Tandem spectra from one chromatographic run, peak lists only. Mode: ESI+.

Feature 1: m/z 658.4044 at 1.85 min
```text
1) 658.397:100
2) 641.343:1
3) 640.383:1
4) 640.345:1
5) 599.294:13
6) 517.347:2
7) 475.299:9
8) 184.072:18
9) 125.001:1
10) 86.099:1
```

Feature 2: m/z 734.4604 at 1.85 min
```text
1) 734.459:100
2) 717.455:5
3) 717.428:2
4) 716.448:8
5) 700.424:1
6) 699.439:16
7) 698.435:14
8) 690.447:1
9) 676.418:1
10) 675.390:1
11) 675.365:1
12) 675.330:1
13) 674.388:1
14) 674.331:1
15) 658.410:4
16) 647.429:1
17) 647.405:3
18) 632.421:1
19) 618.412:1
20) 575.402:1
21) 551.365:1
22) 534.273:1
23) 516.374:1
24) 185.077:2
25) 184.072:23
26) 125.001:1
```

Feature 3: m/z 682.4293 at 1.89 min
```text
1) 682.420:100
2) 664.430:1
3) 664.403:1
4) 664.382:1
5) 664.329:1
6) 646.455:2
7) 646.421:5
8) 639.331:1
9) 624.392:11
10) 623.332:6
11) 622.370:8
12) 604.400:7
13) 581.367:1
14) 566.375:2
15) 499.344:5
16) 478.322:1
17) 464.340:1
18) 341.303:1
19) 185.080:1
20) 184.074:20
21) 125.000:1
```

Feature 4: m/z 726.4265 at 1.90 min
```text
1) 726.423:100
2) 724.111:1
3) 708.456:1
4) 708.409:3
5) 690.401:1
6) 668.420:2
7) 667.356:27
8) 666.392:4
9) 654.352:1
10) 644.364:1
11) 639.393:1
12) 608.395:1
13) 608.359:3
14) 543.366:10
15) 515.365:2
16) 510.355:1
17) 478.340:1
18) 341.305:1
19) 184.075:3
```

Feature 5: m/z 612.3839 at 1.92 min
```text
1) 612.379:100
2) 594.371:59
3) 566.385:9
4) 566.355:1
5) 554.386:2
6) 511.357:2
7) 487.028:2
8) 471.338:2
9) 453.329:2
10) 453.305:2
11) 388.257:2
12) 314.108:2
13) 300.288:2
14) 282.287:2
15) 186.083:2
16) 185.077:1
17) 184.072:34
```

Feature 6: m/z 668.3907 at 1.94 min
```text
1) 668.389:100
2) 650.420:1
3) 650.388:1
4) 633.394:3
5) 610.404:2
6) 609.314:38
7) 608.347:23
8) 485.321:22
9) 441.227:1
10) 184.073:6
```

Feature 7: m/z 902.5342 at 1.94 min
```text
1) 902.535:100
2) 884.520:12
3) 868.528:2
4) 866.510:4
5) 856.495:1
6) 850.519:1
7) 848.508:1
8) 826.483:1
9) 784.476:2
10) 758.458:1
11) 580.356:1
12) 184.073:10
```

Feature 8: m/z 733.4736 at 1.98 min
```text
1) 733.468:100
2) 716.446:10
3) 715.451:9
4) 698.432:51
5) 689.433:2
6) 673.428:1
7) 646.401:6
8) 341.306:1
9) 184.073:24
```

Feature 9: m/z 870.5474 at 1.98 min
```text
1) 870.541:100
2) 852.531:31
3) 834.514:3
4) 808.542:3
5) 184.072:12
```

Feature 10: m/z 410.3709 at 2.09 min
```text
1) 410.372:100
2) 393.328:4
3) 393.238:4
4) 352.328:3
5) 311.210:1
6) 267.178:2
7) 184.070:5
8) 100.116:1
9) 88.109:2
10) 59.065:27
11) 58.890:1
```

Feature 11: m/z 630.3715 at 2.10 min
```text
1) 630.373:100
2) 571.299:48
3) 489.359:13
4) 447.305:9
5) 184.074:1
```

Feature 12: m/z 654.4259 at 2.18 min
```text
1) 636.385:11
2) 619.402:2
3) 618.376:55
4) 595.334:41
5) 594.372:47
6) 576.327:10
7) 477.356:100
8) 471.342:19
9) 435.308:15
10) 341.301:4
11) 184.073:17
12) 146.981:2
13) 137.059:2
```

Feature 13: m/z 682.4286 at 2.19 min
```text
1) 682.419:100
2) 680.266:2
3) 665.479:1
4) 665.447:1
5) 664.436:3
6) 664.399:1
7) 664.378:1
8) 647.454:2
9) 647.433:3
10) 646.408:16
11) 639.304:1
12) 624.439:1
13) 624.408:1
14) 624.370:1
15) 623.329:16
16) 622.387:1
17) 622.342:2
18) 612.381:1
19) 595.418:1
20) 566.385:4
21) 541.398:1
22) 524.392:1
23) 505.370:1
24) 499.337:9
25) 463.348:1
26) 185.076:1
27) 184.073:18
28) 125.003:1
```

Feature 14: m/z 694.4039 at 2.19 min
```text
1) 694.408:100
2) 692.201:1
3) 677.417:3
4) 676.436:1
5) 676.398:1
6) 676.345:1
7) 659.416:3
8) 644.429:1
9) 636.431:1
10) 636.408:2
11) 636.383:1
12) 635.335:18
13) 634.457:1
14) 634.418:2
15) 618.373:1
16) 616.366:1
17) 608.390:1
18) 579.546:1
19) 579.526:1
20) 574.418:4
21) 573.425:1
22) 553.379:1
23) 520.303:1
24) 511.337:14
25) 475.345:3
26) 341.305:1
27) 184.071:7
28) 146.980:1
```

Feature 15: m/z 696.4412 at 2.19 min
```text
1) 696.432:100
2) 679.440:1
3) 679.401:1
4) 678.438:2
5) 678.386:6
6) 660.429:12
7) 648.399:1
8) 638.404:2
9) 638.367:1
10) 637.348:12
11) 636.436:2
12) 636.395:7
13) 636.324:1
14) 635.334:2
15) 619.391:1
16) 618.379:20
17) 609.390:2
18) 608.388:2
19) 555.364:1
20) 537.380:1
21) 537.345:2
22) 513.351:4
23) 504.309:1
24) 477.362:1
25) 341.304:2
26) 184.073:17
27) 125.001:1
28) 86.099:1
```

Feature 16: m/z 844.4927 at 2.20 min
```text
1) 841.815:11
2) 826.507:100
3) 810.472:6
4) 808.510:14
5) 808.482:20
6) 808.431:5
7) 792.493:9
8) 792.463:6
9) 790.459:10
10) 786.502:8
11) 785.430:8
12) 785.388:5
13) 784.477:15
14) 768.433:5
15) 756.462:7
16) 703.473:10
17) 672.426:7
18) 667.452:6
19) 478.336:12
20) 313.272:5
21) 184.073:92
```

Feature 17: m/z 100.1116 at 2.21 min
```text
1) 100.115:80
2) 83.088:78
3) 58.070:3
4) 55.058:100
5) 53.043:4
```

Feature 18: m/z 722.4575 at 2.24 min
```text
1) 722.452:100
2) 704.470:1
3) 704.442:5
4) 686.433:46
5) 664.412:4
6) 663.361:2
7) 662.404:1
8) 644.385:2
9) 539.376:1
10) 524.370:1
11) 184.073:24
```

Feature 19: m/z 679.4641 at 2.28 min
```text
1) 679.461:100
2) 662.436:13
3) 661.446:9
4) 644.426:48
5) 635.433:2
6) 461.357:2
7) 185.079:1
8) 184.073:29
```

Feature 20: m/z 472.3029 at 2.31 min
```text
1) 472.306:100
2) 470.792:3
3) 455.368:9
4) 442.273:13
5) 433.278:1
6) 427.294:11
7) 406.776:3
8) 313.267:1
9) 196.095:3
10) 184.074:36
11) 140.072:2
12) 124.998:2
13) 123.041:2
14) 109.100:2
15) 86.097:2
```

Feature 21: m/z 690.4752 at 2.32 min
```text
1) 672.413:5
2) 632.425:100
3) 631.367:2
4) 549.376:2
5) 184.073:32
```

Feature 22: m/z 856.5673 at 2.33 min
```text
1) 856.564:100
2) 838.556:32
3) 820.558:1
4) 820.514:2
5) 798.473:1
6) 794.558:3
7) 184.074:12
```

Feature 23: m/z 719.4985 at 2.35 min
```text
1) 719.491:100
2) 702.468:17
3) 701.484:9
4) 701.426:1
5) 684.455:55
6) 682.260:1
7) 675.466:3
8) 659.294:1
9) 632.418:5
10) 578.417:2
11) 578.396:1
12) 560.401:2
13) 501.390:1
14) 184.073:28
```

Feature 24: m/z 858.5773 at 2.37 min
```text
1) 840.559:100
2) 840.505:30
3) 840.448:3
4) 822.558:3
5) 822.504:9
6) 822.464:4
7) 822.450:5
8) 812.524:3
9) 804.456:3
10) 800.501:3
11) 799.450:5
12) 799.397:5
13) 798.479:3
14) 796.603:3
15) 796.562:5
16) 732.458:4
17) 699.459:4
18) 675.441:10
19) 673.515:8
20) 673.484:7
21) 655.482:3
22) 546.379:3
23) 546.352:11
24) 524.361:5
25) 186.078:4
26) 185.078:5
27) 184.072:51
```

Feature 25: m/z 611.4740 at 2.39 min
```text
1) 524.370:100
2) 506.359:7
3) 184.072:12
```

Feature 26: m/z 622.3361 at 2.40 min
```text
1) 622.336:100
2) 620.349:1
3) 604.394:2
4) 563.279:1
5) 562.314:14
6) 510.771:1
7) 506.292:12
8) 503.243:3
9) 481.350:5
10) 459.216:6
11) 447.213:4
12) 392.288:1
13) 323.221:2
14) 282.043:1
15) 236.977:1
16) 184.073:31
17) 162.947:3
18) 136.936:1
19) 124.999:1
20) 104.108:5
21) 86.098:1
```

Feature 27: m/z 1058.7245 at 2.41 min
```text
1) 1058.712:100
2) 1055.825:1
3) 1047.736:10
4) 999.570:1
5) 997.530:1
6) 966.590:1
7) 548.366:1
8) 546.351:1
9) 546.334:1
10) 525.379:1
11) 524.369:6
12) 506.355:1
13) 184.070:1
14) 104.107:1
```

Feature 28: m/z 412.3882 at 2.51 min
```text
1) 412.393:100
2) 395.312:4
3) 394.289:2
4) 376.328:21
5) 359.233:4
6) 354.212:6
7) 352.214:4
8) 267.169:7
9) 184.076:14
10) 137.096:9
11) 123.121:9
12) 100.128:3
13) 100.116:19
14) 100.109:8
15) 88.120:11
16) 88.112:7
17) 83.087:11
18) 59.064:37
```

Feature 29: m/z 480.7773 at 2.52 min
```text
1) 480.777:15
2) 184.081:100
3) 184.064:48
4) 100.114:7
5) 88.113:33
6) 60.088:11
```

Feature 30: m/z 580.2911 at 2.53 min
```text
1) 580.287:6
2) 562.350:8
3) 520.272:30
4) 519.243:2
5) 459.218:24
6) 439.341:100
7) 395.313:3
8) 341.304:2
9) 184.073:6
```

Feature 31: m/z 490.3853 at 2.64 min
```text
1) 490.384:100
2) 473.272:5
3) 473.148:7
4) 448.350:2
5) 430.275:7
6) 430.244:25
7) 310.242:2
8) 310.220:10
9) 310.207:17
10) 309.211:29
11) 296.194:25
12) 295.196:17
13) 238.135:3
14) 185.079:1
15) 184.071:16
16) 149.029:2
17) 125.004:2
18) 100.113:64
19) 88.110:3
20) 83.092:5
21) 59.055:2
```

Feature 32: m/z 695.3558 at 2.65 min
```text
1) 695.352:100
2) 693.271:1
3) 693.177:1
4) 678.444:3
5) 678.411:3
6) 677.449:5
7) 677.407:1
8) 665.855:1
9) 660.472:1
10) 660.420:24
11) 651.423:1
12) 637.448:1
13) 637.409:2
14) 636.374:6
15) 608.394:1
16) 608.369:2
17) 580.530:2
18) 512.403:1
19) 512.373:2
20) 511.373:1
21) 504.385:1
22) 341.299:1
23) 185.078:1
24) 184.073:12
25) 59.064:7
```

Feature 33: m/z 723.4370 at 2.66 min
```text
1) 706.453:4
2) 706.384:3
3) 705.513:5
4) 705.482:3
5) 705.440:3
6) 688.451:24
7) 687.423:4
8) 679.472:2
9) 665.421:21
10) 665.374:2
11) 664.398:5
12) 664.364:22
13) 663.368:6
14) 663.311:2
15) 645.427:100
16) 644.433:12
17) 636.426:3
18) 636.401:2
19) 540.378:16
20) 540.351:4
21) 539.363:3
22) 520.275:3
23) 185.094:3
24) 185.079:6
25) 184.075:57
```

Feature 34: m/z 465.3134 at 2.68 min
```text
1) 465.314:100
2) 429.351:4
3) 407.268:5
4) 342.025:3
5) 214.153:2
6) 203.160:2
7) 184.072:60
8) 166.059:13
9) 140.069:2
10) 136.035:3
11) 124.999:8
12) 86.102:5
```

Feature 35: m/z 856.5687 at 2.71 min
```text
1) 856.562:100
2) 853.821:1
3) 838.554:18
4) 820.560:1
5) 820.527:1
6) 794.569:1
7) 184.073:11
```

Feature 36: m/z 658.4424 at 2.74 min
```text
1) 658.435:100
2) 656.327:1
3) 640.414:1
4) 640.386:1
5) 599.333:1
6) 517.386:15
7) 499.374:1
8) 475.340:1
9) 313.277:1
10) 277.137:1
11) 187.111:1
12) 184.073:20
13) 125.000:1
```

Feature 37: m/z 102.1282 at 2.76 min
```text
1) 102.130:100
2) 60.085:34
3) 60.048:42
4) 59.901:2
5) 58.068:3
6) 57.073:1
```

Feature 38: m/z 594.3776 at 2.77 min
```text
1) 592.546:5
2) 576.385:2
3) 576.359:6
4) 564.314:2
5) 534.286:13
6) 482.326:24
7) 464.314:5
8) 453.359:15
9) 435.345:6
10) 421.270:3
11) 392.286:6
12) 355.175:2
13) 341.338:2
14) 341.306:58
15) 185.087:4
16) 184.074:100
17) 125.000:3
```

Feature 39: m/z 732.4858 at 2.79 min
```text
1) 714.457:7
2) 714.405:6
3) 674.443:100
4) 673.463:10
5) 673.413:7
6) 673.378:7
7) 672.395:11
8) 672.358:3
9) 628.388:2
10) 627.306:2
11) 591.432:8
12) 549.417:7
13) 549.401:3
14) 547.325:3
15) 184.072:22
```

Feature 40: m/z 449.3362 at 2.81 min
```text
1) 449.339:100
2) 432.338:33
3) 432.309:17
4) 414.309:12
5) 219.068:9
6) 184.073:24
7) 128.081:9
8) 81.071:4
9) 59.062:42
```

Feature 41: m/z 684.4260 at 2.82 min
```text
1) 682.274:3
2) 682.222:3
3) 666.414:12
4) 641.304:8
5) 625.360:7
6) 625.334:3
7) 566.387:6
8) 543.399:100
9) 501.372:4
10) 429.084:4
11) 418.152:2
12) 339.291:7
13) 277.143:4
14) 187.110:2
15) 184.073:54
16) 163.109:4
17) 145.101:2
```

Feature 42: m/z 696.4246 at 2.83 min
```text
1) 696.432:100
2) 679.460:1
3) 678.416:1
4) 678.393:1
5) 661.445:1
6) 661.416:3
7) 637.360:27
8) 636.372:4
9) 618.375:3
10) 618.351:1
11) 555.424:1
12) 555.385:1
13) 513.364:12
14) 477.361:3
15) 439.347:1
16) 341.304:1
17) 185.080:1
18) 184.074:6
19) 146.982:1
```

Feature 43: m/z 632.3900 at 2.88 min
```text
1) 632.390:100
2) 614.378:12
3) 491.371:68
4) 341.306:4
5) 225.111:1
6) 184.071:2
7) 151.077:2
```

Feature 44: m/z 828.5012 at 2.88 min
```text
1) 825.891:4
2) 810.521:100
3) 792.515:14
4) 792.486:10
5) 774.462:5
6) 752.466:3
7) 728.452:4
8) 687.472:11
9) 669.467:10
10) 651.462:5
11) 313.273:5
12) 184.073:75
```

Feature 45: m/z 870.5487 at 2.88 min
```text
1) 870.544:100
2) 852.534:13
3) 836.541:1
4) 834.522:8
5) 824.505:3
6) 812.502:1
7) 808.538:1
8) 478.328:1
9) 184.073:13
```

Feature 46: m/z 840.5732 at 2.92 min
```text
1) 840.564:100
2) 838.514:1
3) 837.922:1
4) 822.560:13
5) 822.475:2
6) 804.551:3
7) 804.483:1
8) 796.531:1
9) 782.500:1
10) 782.434:1
11) 781.466:1
12) 781.444:1
13) 699.516:1
14) 681.491:2
15) 655.483:1
16) 637.479:1
17) 184.072:16
```

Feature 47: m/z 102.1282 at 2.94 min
```text
1) 102.130:100
2) 61.027:1
3) 60.084:30
4) 60.048:64
5) 58.068:2
```

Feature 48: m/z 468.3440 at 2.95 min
```text
1) 468.344:100
2) 451.366:10
3) 450.359:3
4) 450.326:12
5) 425.327:1
6) 425.303:11
7) 327.334:1
8) 327.318:3
9) 314.336:2
10) 312.318:2
11) 296.322:3
12) 283.174:14
13) 201.128:1
14) 184.076:1
15) 177.117:2
16) 173.022:1
17) 155.008:1
18) 133.086:3
19) 98.984:1
20) 89.065:3
21) 75.049:1
```

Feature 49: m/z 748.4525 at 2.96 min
```text
1) 748.449:100
2) 731.439:1
3) 730.523:1
4) 730.472:2
5) 730.436:1
6) 712.490:5
7) 712.417:1
8) 690.478:3
9) 690.453:4
10) 689.445:1
11) 689.378:21
12) 688.359:1
13) 688.326:1
14) 670.411:1
15) 650.480:1
16) 647.395:1
17) 607.446:1
18) 571.426:1
19) 565.385:18
20) 529.358:1
21) 184.076:4
```

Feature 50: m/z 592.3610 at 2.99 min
```text
1) 592.362:100
2) 575.405:1
3) 574.372:4
4) 534.354:3
5) 532.330:2
6) 477.350:1
7) 451.353:1
8) 451.333:4
9) 392.294:38
10) 324.083:2
11) 307.301:1
12) 294.312:4
13) 264.065:1
14) 201.074:17
15) 184.075:5
16) 127.047:1
17) 127.039:1
```

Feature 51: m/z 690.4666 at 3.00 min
```text
1) 690.463:100
2) 672.453:7
3) 672.386:3
4) 630.370:1
5) 549.372:1
6) 443.220:1
7) 184.073:22
8) 124.995:1
```

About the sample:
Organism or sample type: Mus musculus
Enos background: +/+
Material: kidney
Genotype: db/m
Health: control
Project: Metabolomics Workbench ST000672 - GNPS - Diabetic Microvascular Plasma/Tissue Comparison (part II)
Repository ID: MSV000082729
